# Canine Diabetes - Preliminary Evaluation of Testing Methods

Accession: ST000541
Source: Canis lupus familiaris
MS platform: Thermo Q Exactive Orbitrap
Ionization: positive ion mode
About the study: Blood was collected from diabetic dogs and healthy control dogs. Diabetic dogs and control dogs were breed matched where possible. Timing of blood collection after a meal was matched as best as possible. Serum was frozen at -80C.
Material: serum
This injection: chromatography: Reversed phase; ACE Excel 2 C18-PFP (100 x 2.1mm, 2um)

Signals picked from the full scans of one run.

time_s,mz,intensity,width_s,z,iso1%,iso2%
460,83.5168,1.7e5,1,-,-,-
460,79.0178,5.5e5,10,-,-,-
460,198.0758,3.0e5,2,1,14,-
461,82.0221,4.6e5,3,-,-,-
461,124.0756,2.7e5,2,-,-,-
461,226.1045,4.0e5,2,1,11,-
462,204.1226,2.4e5,2,-,-,-
462,185.1281,7.5e5,2,1,12,-
462,99.0138,2.7e5,4,-,-,-
462,88.0757,2.3e5,17,-,-,-
462,264.1418,2.1e5,2,-,-,-
462,388.2531,1.3e6,2,1,17,3
462,393.2084,3.3e5,2,1,15,-
462,371.2266,2.3e5,2,1,20,-
462,83.5169,1.8e5,3,-,-,-
463,88.0232,2.0e5,23,-,-,-
463,152.5336,1.8e5,2,-,-,-
463,243.1822,5.1e5,6,2,35,-
463,186.9559,2.0e5,69,-,-,-
463,98.9842,2.4e5,140,-,-,-
464,82.0221,5.2e5,4,-,-,-
464,100.0289,3.4e5,97,-,-,-
464,83.5169,2.0e5,2,-,-,-
464,296.1484,1.4e6,2,1,17,2
464,89.5067,1.1e6,5,-,-,-
464,251.1020,4.1e5,2,1,14,-
464,174.1122,4.3e5,2,1,9,-
464,111.1167,4.0e5,2,1,11,-
465,295.1281,7.8e5,2,1,14,-
466,226.1044,3.1e5,2,1,10,-
466,97.5144,3.2e5,142,-,-,-
466,89.5067,1.2e6,4,-,-,-
466,82.0221,5.5e5,2,-,-,-
467,83.5169,2.0e5,3,-,-,-
467,82.0220,4.7e5,1,-,-,-
468,83.5169,2.3e5,2,-,-,-
468,99.0138,3.2e5,48,-,-,-
468,221.1693,1.8e5,8,-,-,-
469,130.1588,1.2e6,3,1,9,-
469,158.0961,6.5e5,3,1,13,-
469,175.1073,2.3e5,2,-,-,-
469,250.0525,3.4e5,2,1,14,-
469,144.0805,2.2e5,2,-,-,-
469,132.1017,2.0e5,2,-,-,-
470,173.0298,4.9e5,99,-,-,-
470,83.5168,1.9e5,2,-,-,-
470,208.0598,1.9e5,2,1,12,-
470,82.0221,5.4e5,7,-,-,-
470,102.0062,2.3e5,2,-,-,-
470,127.0753,2.0e5,13,-,-,-
470,244.1537,3.8e5,2,1,13,-
471,216.1013,2.1e5,2,1,26,-
471,432.2794,9.4e5,2,1,18,4
471,437.2348,2.1e5,2,1,21,-
472,267.1195,2.7e5,2,1,14,-
472,185.1280,8.3e5,2,1,10,-
472,209.0780,2.6e5,2,-,-,-
472,169.0856,2.6e5,3,1,9,-
472,204.0651,3.0e5,2,1,11,-
473,79.0178,4.7e5,3,-,-,-
473,160.0966,1.8e5,2,-,-,-
473,95.0438,2.1e5,18,-,-,-
473,180.0698,1.1e6,2,2,12,-
473,168.5619,1.7e5,2,-,-,-
474,79.0178,4.3e5,2,-,-,-
475,164.5336,6.7e5,2,2,14,-
475,185.0467,1.9e5,2,2,21,-
475,245.1853,4.8e5,2,1,13,-
475,168.1128,2.8e5,2,1,8,-
476,83.5169,1.9e5,4,-,-,-
476,216.1378,9.6e5,2,1,14,-
476,180.0649,2.0e5,2,-,-,-
477,265.1178,3.0e5,2,1,15,-
478,192.1048,3.2e5,2,1,12,-
478,160.1329,2.2e5,2,-,-,-
478,247.1435,4.1e5,2,1,16,-
478,269.1250,2.1e5,2,1,18,-
479,337.0885,2.2e5,2,1,18,-
479,476.3060,6.2e5,2,1,24,5
479,176.0373,2.7e5,2,-,-,-
479,224.0404,1.8e5,2,-,-,-
479,79.0178,4.5e5,9,-,-,-
479,377.1447,7.8e5,2,1,22,-
479,321.0896,4.2e5,2,1,20,-
479,83.5169,1.9e5,1,-,-,-
479,144.0806,2.2e5,3,-,-,-
480,246.1694,1.1e6,2,1,12,-
480,83.5168,2.3e5,1,-,-,-
480,136.1119,2.4e5,2,1,9,-
480,89.5067,1.3e6,5,-,-,-
481,97.9913,5.4e5,142,-,-,-
481,212.0736,1.9e5,2,-,-,-
481,155.1175,4.0e5,2,1,8,-
481,267.1197,2.4e5,2,1,13,-
482,89.5067,1.1e6,1,-,-,-
482,278.1380,3.1e5,2,1,19,-
482,83.5168,1.9e5,2,-,-,-
482,181.0855,1.9e5,5,-,-,-
483,128.1068,8.6e5,2,1,8,-
483,147.5596,5.1e5,2,-,-,-
483,156.1017,4.0e5,2,1,9,-
483,132.1017,2.5e5,3,-,-,-
483,149.0231,2.7e5,10,1,9,-
483,293.1903,1.8e5,4,2,34,-
483,89.5067,1.3e6,1,-,-,-
484,83.5168,2.3e5,1,-,-,-
484,82.0221,5.8e5,8,-,-,-
484,102.0625,2.0e5,1,-,-,-
485,82.0220,5.6e5,1,-,-,-
485,269.1354,1.9e5,3,1,13,-
485,245.1854,1.8e5,2,1,15,-
485,275.1381,2.8e5,2,1,16,-
485,140.5518,2.7e5,2,-,-,-
485,77.9986,1.9e5,15,-,-,-
486,160.0966,5.5e5,2,1,7,-
486,83.5169,2.1e5,2,-,-,-
486,82.0221,5.3e5,1,-,-,-
486,520.3322,3.7e5,2,1,29,-
486,249.2427,3.4e5,19,-,-,-
486,114.0914,2.3e5,3,-,-,-
486,199.9871,6.5e5,212,-,-,-
486,146.0929,4.1e5,2,1,9,-
486,84.0637,3.8e5,3,-,-,-
486,79.0178,5.1e5,2,-,-,-
486,74.0235,3.0e5,2,1,6,-
486,169.0519,2.9e5,2,2,20,-
487,171.0915,8.3e5,2,1,12,-
487,169.0757,5.0e5,2,1,12,-
487,173.1071,4.7e5,2,-,-,-
487,189.5649,1.9e5,2,-,-,-
487,329.1563,3.0e5,3,1,15,-
487,249.4936,2.5e5,15,-,-,-
487,219.1121,2.4e5,2,-,-,-
488,83.5168,2.3e5,1,-,-,-
488,373.1738,1.8e5,2,2,44,-
489,83.5168,2.1e5,2,-,-,-
489,166.0860,3.1e5,2,1,9,-
489,169.0856,2.1e5,6,-,-,-
489,89.5067,1.3e6,4,-,-,-
490,102.0073,2.6e5,23,-,-,-
490,89.5066,1.2e6,1,-,-,-
490,82.0221,6.1e5,9,-,-,-
490,79.0178,3.7e5,1,-,-,-
490,95.0438,2.3e5,11,-,-,-
491,89.5067,1.2e6,2,-,-,-
492,79.0178,3.7e5,1,-,-,-
492,248.2214,2.8e5,2,1,14,-
492,267.1196,2.7e5,2,1,13,-
492,239.1383,3.8e5,3,1,14,-
492,564.3582,2.4e5,2,1,31,-
492,89.5066,1.3e6,2,-,-,-
492,82.5371,4.5e5,34,-,-,-
493,234.0577,1.3e6,2,1,13,4
493,211.0938,1.9e5,2,-,-,-
493,83.5169,2.2e5,3,-,-,-
494,188.1277,8.9e5,2,1,9,-
494,170.1172,8.8e5,2,1,9,-
494,213.5988,1.8e5,1,-,-,-
494,168.0729,1.4e6,2,2,16,-
494,86.0964,6.5e5,2,1,6,-
494,156.5649,5.4e5,2,2,10,-
494,148.0615,4.8e5,2,-,-,-
494,210.1096,4.1e5,2,1,13,-
494,196.0940,3.1e5,2,1,5,-
494,253.0852,2.7e5,2,-,-,-
494,269.1354,2.0e5,2,1,14,-
494,155.5457,1.8e5,2,2,18,-
495,263.1383,4.2e5,2,1,17,-
496,79.0178,3.6e5,2,-,-,-
496,137.0308,6.8e5,2,-,-,-
496,146.0359,3.2e5,2,-,-,-
496,178.0572,2.5e5,2,2,20,-
496,353.0469,2.1e5,3,-,-,-
496,91.0536,2.0e5,2,-,-,-
496,76.0393,1.8e5,3,-,-,-
497,83.5168,1.9e5,1,-,-,-
497,82.0221,5.4e5,4,-,-,-
497,132.0442,2.7e5,4,1,12,-
497,89.5067,1.2e6,2,-,-,-
497,133.0520,2.8e5,4,-,-,-
498,334.0160,6.8e5,4,1,17,6
498,134.0598,5.0e5,4,-,-,-
498,252.0861,3.7e5,2,1,13,-
498,317.1486,3.4e5,2,1,19,-
498,79.0178,3.4e5,1,-,-,-
498,90.5068,1.9e5,31,-,-,-
498,83.5169,1.9e5,1,-,-,-
499,79.0178,4.0e5,3,-,-,-
499,102.0060,2.7e5,13,-,-,-
499,102.0608,2.6e5,31,-,-,-
500,192.1014,2.0e5,2,-,-,-
500,271.1146,4.0e5,2,1,13,-
501,137.1322,2.0e5,4,1,13,-
501,82.0221,6.3e5,5,-,-,-
501,89.5067,1.3e6,2,-,-,-
501,83.5169,2.3e5,3,-,-,-
502,234.1311,3.4e5,2,1,16,-
502,209.1144,3.2e5,4,1,12,-
503,180.0804,2.5e5,3,1,22,-
503,79.0178,3.7e5,2,-,-,-
503,150.1275,2.6e5,3,-,-,-
504,89.5067,1.3e6,1,-,-,-
504,172.1328,9.4e5,13,1,11,-
504,83.5169,2.1e5,1,-,-,-
504,295.1145,3.9e5,3,1,16,-
504,79.0178,3.6e5,2,-,-,-
505,251.1847,2.7e5,5,1,12,-
505,102.0073,3.0e5,5,-,-,-
505,91.0242,2.8e5,137,-,-,-
505,95.0438,2.4e5,35,-,-,-
505,89.5067,1.3e6,10,-,-,-
505,82.0221,6.4e5,3,-,-,-
505,273.1665,4.0e5,3,1,18,-
505,155.1063,1.9e5,21,-,-,-
506,271.1146,4.1e5,2,1,14,-
506,90.5067,1.9e5,2,-,-,-
506,77.9986,1.7e5,9,-,-,-
506,177.0493,2.5e5,2,2,19,-
507,156.5362,7.9e5,2,2,20,-
507,146.0598,2.8e5,2,1,13,-
507,174.0546,2.5e5,2,-,-,-
507,164.0737,1.2e6,2,1,7,5
507,130.0497,1.2e6,2,1,6,-
507,147.0472,9.6e5,2,-,-,-
507,152.0377,7.5e5,2,2,10,-
507,143.0324,6.5e5,2,-,-,-
507,118.0684,6.1e5,2,1,5,5
507,160.0789,5.0e5,2,1,10,-
507,184.0588,3.3e5,2,2,18,-
507,188.0736,3.0e5,2,1,12,9
507,225.0576,2.3e5,2,2,22,-
507,151.0185,2.1e5,2,-,-,-
507,285.0574,1.9e5,2,-,-,-
507,164.5431,1.9e5,2,-,-,-
508,79.0178,3.8e5,3,-,-,-
508,357.2348,1.8e5,2,2,35,-
508,90.5067,1.8e5,3,-,-,-
508,182.1286,2.4e5,2,-,-,-
508,83.5169,2.2e5,3,-,-,-
509,102.0063,2.8e5,8,-,-,-
509,82.0221,5.6e5,3,-,-,-
509,204.5482,2.4e5,3,2,27,-
509,207.1587,2.3e5,8,-,-,-
509,229.1407,2.3e5,5,-,-,-
509,83.5169,2.1e5,2,-,-,-
510,195.5430,8.5e5,2,2,16,-
510,216.0562,5.3e5,2,2,22,-
510,317.1488,3.8e5,2,1,19,-
510,190.1227,6.3e5,3,1,14,-
510,189.1145,1.1e6,2,-,-,-
510,254.0472,4.4e5,3,1,10,-
510,211.0962,3.0e5,3,1,13,-
510,272.0732,2.7e5,3,-,-,-
510,459.2554,2.2e5,3,1,25,-
510,90.5067,1.8e5,2,-,-,-
511,138.0128,1.1e6,2,-,-,-
511,188.1067,2.0e5,3,-,-,-
511,116.0341,6.2e5,2,-,-,-
511,150.0226,5.4e5,2,2,15,-
511,88.0393,5.0e5,2,-,-,-
511,313.0698,2.5e5,2,1,14,-
511,256.0784,2.3e5,2,-,-,-
511,129.0075,7.2e5,2,-,-,-
511,132.0290,6.0e5,2,-,-,-
511,127.5259,5.1e5,2,-,-,-
511,160.0237,4.4e5,2,1,4,-
511,197.0077,3.7e5,1,-,-,-
511,170.0339,3.5e5,2,2,13,-
511,213.0177,3.0e5,2,-,-,-
511,184.1441,1.8e5,2,-,-,-
512,283.1145,3.5e5,3,1,15,-
512,79.0178,3.4e5,1,-,-,-
512,83.5169,2.0e5,1,-,-,-
512,302.1128,7.4e5,2,1,15,-
513,82.0221,6.1e5,4,-,-,-
513,154.9899,4.8e5,192,-,-,-
513,99.0138,2.4e5,2,-,-,-
513,79.0178,3.4e5,2,-,-,-
513,83.5168,2.1e5,1,-,-,-
514,148.0516,8.3e5,3,-,-,-
514,157.0857,3.7e5,3,1,11,-
515,82.0221,6.2e5,2,-,-,-
515,79.0178,3.8e5,3,-,-,-
515,83.5169,2.4e5,2,-,-,-
516,82.0221,6.1e5,3,-,-,-
516,102.0062,2.7e5,2,-,-,-
516,83.5169,2.2e5,2,-,-,-
516,313.1614,1.7e5,2,1,16,-
517,79.0178,3.6e5,2,-,-,-
517,89.5067,1.3e6,3,-,-,-
518,363.2368,2.5e5,2,1,21,-
519,82.0221,6.0e5,2,-,-,-
519,271.1146,4.8e5,2,1,13,-
519,79.0178,3.7e5,1,-,-,-
520,194.0808,3.0e5,2,1,13,-
520,89.5067,1.4e6,4,-,-,-
520,90.5066,1.9e5,1,-,-,-
520,182.1285,1.4e6,2,1,9,-
520,83.5169,2.2e5,7,-,-,-
521,79.0178,3.1e5,1,-,-,-
521,102.0620,2.5e5,2,-,-,-
521,82.0221,5.7e5,2,-,-,-
521,189.0647,1.0e6,2,-,-,-
521,329.1562,2.3e5,3,1,20,-
521,164.5583,1.9e5,2,-,-,-
521,139.0517,6.5e5,2,-,-,-
522,79.0178,3.6e5,2,-,-,-
522,235.1071,3.8e5,2,2,25,-
522,283.1147,2.0e5,2,-,-,-
522,82.0221,5.7e5,2,-,-,-
523,363.2368,6.6e5,3,1,20,2
523,221.6087,3.3e5,2,2,21,-
523,241.1041,2.2e5,2,-,-,-
523,99.0139,2.9e5,12,-,-,-
523,90.5067,1.9e5,2,-,-,-
524,82.5371,4.1e5,12,-,-,-
524,169.0856,3.1e5,3,1,12,-
524,102.0067,2.8e5,9,-,-,-
525,82.0221,6.3e5,8,-,-,-
525,79.0178,3.7e5,4,-,-,-
526,111.0803,2.1e5,3,-,-,-
526,90.5065,1.9e5,1,-,-,-
526,208.1902,4.3e5,3,1,12,-
526,171.1012,3.1e5,3,1,11,-
526,142.0699,1.2e6,3,-,-,-
526,89.0597,6.0e5,2,-,-,-
526,130.5620,3.1e5,3,-,-,-
526,142.1224,2.9e5,3,1,6,-
526,121.5567,2.6e5,3,-,-,-
526,130.0861,2.1e5,3,-,-,-
526,194.1747,1.9e5,3,-,-,-
526,164.5518,3.5e5,2,2,18,-
526,144.0386,3.2e5,4,-,-,-
526,166.0860,2.4e5,2,-,-,-
526,153.0908,1.8e5,3,-,-,-
527,120.0807,1.9e5,2,-,-,-
527,316.2111,2.9e5,2,1,18,-
527,282.0100,6.8e5,4,1,10,-
527,323.0364,3.9e5,3,-,-,-
527,102.0060,3.0e5,18,-,-,-
527,90.5067,2.0e5,1,-,-,-
528,89.5066,1.2e6,1,-,-,-
528,217.1216,2.7e5,2,2,26,-
528,281.0583,2.4e5,3,1,16,-
529,79.0178,3.5e5,2,-,-,-
529,89.5066,1.3e6,1,-,-,-
529,95.0438,2.2e5,7,-,-,-
529,90.5067,1.8e5,2,-,-,-
529,329.1562,4.2e5,2,1,16,-
531,89.5067,1.3e6,4,-,-,-
531,227.0909,2.8e5,2,-,-,-
531,251.1248,1.8e5,5,-,-,-
531,174.0488,2.6e5,2,2,21,-
532,83.5169,2.3e5,3,-,-,-
532,202.1434,2.2e5,2,1,13,-
532,179.0634,2.2e5,3,1,15,-
532,177.0493,7.6e5,2,2,17,-
532,156.5362,5.7e5,2,2,15,-
532,130.0648,4.5e5,2,-,-,-
532,255.0734,1.7e5,2,-,-,-
533,90.5067,2.3e5,4,-,-,-
533,245.1379,2.5e5,2,1,12,-
533,283.0069,4.5e5,2,1,14,103
533,83.5168,2.3e5,2,-,-,-
534,82.5371,4.1e5,8,-,-,-
534,95.0438,2.5e5,2,-,-,-
534,238.1067,2.2e5,2,-,-,-
535,217.1065,5.7e5,3,1,11,-
535,234.1330,1.9e5,2,1,7,-
536,271.1145,5.5e5,2,1,14,8
536,79.0178,3.1e5,3,-,-,-
536,363.2366,2.0e5,2,-,-,-
536,82.0221,6.2e5,5,-,-,-
536,253.1767,2.3e5,2,1,16,-
537,82.0220,6.2e5,1,-,-,-
537,309.2263,2.7e5,4,1,18,-
537,285.1303,1.8e5,3,1,17,-
537,365.1199,1.8e5,2,1,20,-
537,331.2082,3.0e5,4,1,14,-
537,83.5169,2.2e5,4,-,-,-
537,89.5067,1.4e6,3,-,-,-
538,153.0543,4.1e5,4,-,-,-
538,129.1273,2.2e5,4,1,11,-
538,79.0178,3.5e5,2,-,-,-
538,260.1850,3.5e5,2,1,24,-
539,83.5168,2.2e5,1,-,-,-
539,193.9732,1.8e5,88,-,-,-
539,89.5067,1.3e6,2,-,-,-
540,88.0757,2.5e5,106,-,-,-
540,363.2367,2.5e5,4,1,21,-
541,89.5066,1.3e6,1,-,-,-
541,221.6087,3.9e5,4,2,27,-
541,95.0437,2.3e5,1,-,-,-
541,229.1406,2.9e5,2,-,-,-
541,224.1850,2.6e5,2,1,13,-
542,207.1587,5.1e5,3,1,10,-
542,82.5371,4.0e5,3,-,-,-
542,102.0608,3.0e5,45,-,-,-
542,83.5169,2.4e5,2,-,-,-
543,79.0178,3.1e5,2,-,-,-
